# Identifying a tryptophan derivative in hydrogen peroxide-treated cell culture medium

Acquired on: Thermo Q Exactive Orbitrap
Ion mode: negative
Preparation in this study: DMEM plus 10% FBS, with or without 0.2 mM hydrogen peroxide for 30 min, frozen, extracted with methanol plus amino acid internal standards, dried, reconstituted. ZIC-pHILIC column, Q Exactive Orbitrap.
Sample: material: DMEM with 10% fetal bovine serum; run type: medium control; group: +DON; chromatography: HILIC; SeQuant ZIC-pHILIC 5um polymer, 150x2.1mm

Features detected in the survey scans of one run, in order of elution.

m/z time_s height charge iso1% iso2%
214.109 356 5.1e4 - - -
181.072 356 4.9e4 - - -
218.068 356 4.5e4 - - -
213.078 356 4.4e4 - - -
227.068 356 4.0e4 - - -
195.067 356 3.6e4 - - -
132.031 356 3.2e4 - - -
173.057 356 3.2e4 - - -
109.019 356 3.0e4 - - -
202.109 356 2.6e4 - - -
217.092 356 2.6e4 - - -
132.028 356 2.5e4 - - -
103.029 356 2.5e4 - - -
149.035 356 2.5e4 - - -
93.020 356 2.5e4 - - -
231.088 356 2.2e4 - - -
106.021 357 2.4e5 - - -
116.024 357 2.4e5 - - -
135.067 357 2.2e5 - - -
117.020 357 2.0e5 - - -
164.082 357 1.6e5 - - -
228.089 357 1.6e5 - - -
243.100 357 1.5e5 - - -
146.035 357 1.4e5 - - -
174.067 357 1.4e5 - - -
143.035 357 1.1e5 - - -
176.057 357 1.1e5 - - -
123.067 357 1.1e5 - - -
164.057 357 1.0e5 - - -
201.089 357 9.9e4 - - -
119.035 357 8.9e4 - - -
170.046 357 7.9e4 - - -
191.057 357 7.7e4 - - -
223.073 357 7.2e4 - - -
182.047 357 7.0e4 - - -
240.100 357 6.3e4 - - -
231.100 357 6.2e4 - - -
269.116 357 5.5e4 - - -
126.030 357 5.4e4 - - -
174.041 357 5.3e4 - - -
215.093 357 5.0e4 - - -
264.100 357 5.0e4 - - -
158.035 357 5.0e4 - - -
232.084 357 4.9e4 - - -
240.089 357 4.8e4 - - -
288.072 357 4.6e4 - - -
132.019 357 4.6e4 - - -
206.068 357 4.6e4 - - -
253.084 357 4.2e4 - - -
163.070 357 4.0e4 - - -
203.057 357 3.8e4 - - -
241.121 357 3.6e4 - - -
249.089 357 3.3e4 - - -
217.073 357 3.2e4 - - -
186.041 357 3.2e4 - - -
119.048 357 3.1e4 - - -
125.054 357 3.1e4 - - -
153.077 357 3.0e4 - - -
244.084 357 3.0e4 - - -
259.095 357 2.9e4 - - -
296.127 357 2.9e4 - - -
129.045 357 2.8e4 - - -
230.068 357 2.8e4 - - -
188.065 357 2.7e4 - - -
146.048 357 2.6e4 - - -
219.100 357 2.6e4 - - -
254.105 357 2.6e4 - - -
156.031 357 2.4e4 - - -
201.097 357 2.3e4 - - -
153.041 357 2.2e4 - - -
147.030 358 1.0e5 - - -
117.045 358 7.6e4 - - -
205.073 358 7.5e4 - - -
109.051 358 7.5e4 - - -
112.039 358 6.0e4 - - -
106.100 358 4.8e4 - - -
93.028 358 4.6e4 - - -
180.034 358 4.6e4 - - -
282.111 358 4.3e4 - - -
172.051 358 4.2e4 - - -
131.060 358 4.1e4 - - -
149.071 358 4.1e4 - - -
160.087 358 3.9e4 - - -
203.076 358 3.1e4 - - -
83.038 358 2.9e4 - - -
132.083 358 2.8e4 - - -
150.049 358 2.6e4 - - -
204.052 358 2.3e4 - - -
106.060 360 2.4e5 - - -
266.090 360 1.3e5 - - -
107.055 360 1.1e5 - - -
266.116 360 5.9e4 - - -
195.088 360 3.5e4 - - -
200.002 360 3.0e4 - - -
166.098 360 2.5e4 - - -
135.970 360 2.3e4 - - -
104.017 361 1.8e5 - - -
87.008 361 1.5e5 - - -
151.984 361 1.4e5 - - -
120.043 361 5.0e4 - - -
329.085 361 3.4e4 - - -
109.060 361 2.6e4 - - -
222.063 361 2.3e4 - - -
309.985 362 3.6e4 - - -
146.081 362 2.3e4 - - -
107.016 363 8.2e4 - - -
131.070 363 2.8e4 - - -
280.132 363 2.5e4 - - -
205.084 363 2.3e4 - - -
185.012 365 2.4e4 - - -
203.104 366 2.4e4 - - -
106.059 367 2.3e5 - - -
113.035 367 9.2e4 - - -
240.085 367 5.6e4 - - -
105.059 367 4.5e4 - - -
392.070 367 4.0e4 - - -
305.978 367 3.5e4 - - -
148.087 367 3.3e4 - - -
162.030 367 3.1e4 - - -
184.967 367 2.5e4 - - -
192.052 367 2.4e4 - - -
144.019 367 2.4e4 - - -
82.048 367 2.4e4 - - -
303.110 368 8.8e4 - - -
94.996 368 5.6e4 - - -
73.040 368 4.5e4 - - -
278.119 368 3.5e4 - - -
142.050 368 2.5e4 - - -
281.099 371 7.1e4 - - -
298.093 371 4.0e4 - - -
215.128 371 3.2e4 - - -
279.111 371 2.7e4 - - -
106.020 372 2.6e5 - - -
179.057 372 8.1e4 - - -
94.040 372 7.8e4 - - -
227.997 372 3.8e4 - - -
88.039 372 3.6e4 - - -
245.116 372 3.4e4 - - -
113.023 372 2.6e4 - - -
74.032 375 8.4e4 - - -
107.056 375 6.7e4 - - -
125.010 375 2.3e4 - - -
106.060 376 1.9e5 - - -
126.002 376 4.7e4 - - -
94.963 376 4.6e4 - - -
326.012 376 3.8e4 - - -
130.050 377 8.8e4 - - -
112.970 377 2.7e4 - - -
284.941 377 2.7e4 - - -
122.024 377 2.3e4 - - -
235.072 379 1.0e5 - - -
326.125 379 8.1e4 - - -
297.973 379 7.0e4 - - -
274.112 379 4.3e4 - - -
117.055 379 2.8e4 - - -
190.036 384 3.5e4 - - -
156.954 384 2.6e4 - - -
166.017 384 2.6e4 - - -
140.965 384 2.2e4 - - -
161.968 384 2.2e4 - - -
110.957 385 1.0e5 - - -
143.035 387 5.4e4 - - -
134.972 388 6.3e4 - - -
91.039 388 2.9e4 - - -
234.932 388 2.3e4 - - -
94.997 389 6.0e4 - - -
181.050 393 1.4e5 - - -
232.924 393 1.2e5 - - -
156.942 393 4.7e4 - - -
310.902 393 3.4e4 - - -
256.919 395 9.9e4 - - -
336.152 395 5.5e4 - - -
298.106 395 4.9e4 - - -
334.897 395 3.7e4 - - -
258.916 395 3.7e4 - - -
119.151 395 2.6e4 - - -
358.881 395 2.5e4 - - -
143.035 396 5.5e4 - - -
305.037 396 2.4e4 - - -
94.963 402 6.6e4 - - -
330.034 404 1.8e5 1 8 35
106.020 404 1.0e5 - - -
265.044 404 6.9e4 1 31 -
174.057 404 4.1e4 - - -
408.105 405 1.5e5 1 23 -
308.065 405 6.4e4 - - -
268.054 405 2.9e4 - - -
408.142 407 2.4e5 1 24 10
279.039 407 1.4e5 1 19 37
411.152 407 9.9e4 - - -
143.035 407 5.6e4 - - -
299.157 407 4.4e4 - - -
282.111 407 3.1e4 - - -
260.060 407 2.3e4 - - -
106.048 407 2.2e4 - - -
85.999 407 2.2e4 - - -
174.139 408 6.8e4 - - -
147.044 410 2.5e5 - - -
156.074 410 1.4e5 - - -
418.169 410 1.4e5 1 16 -
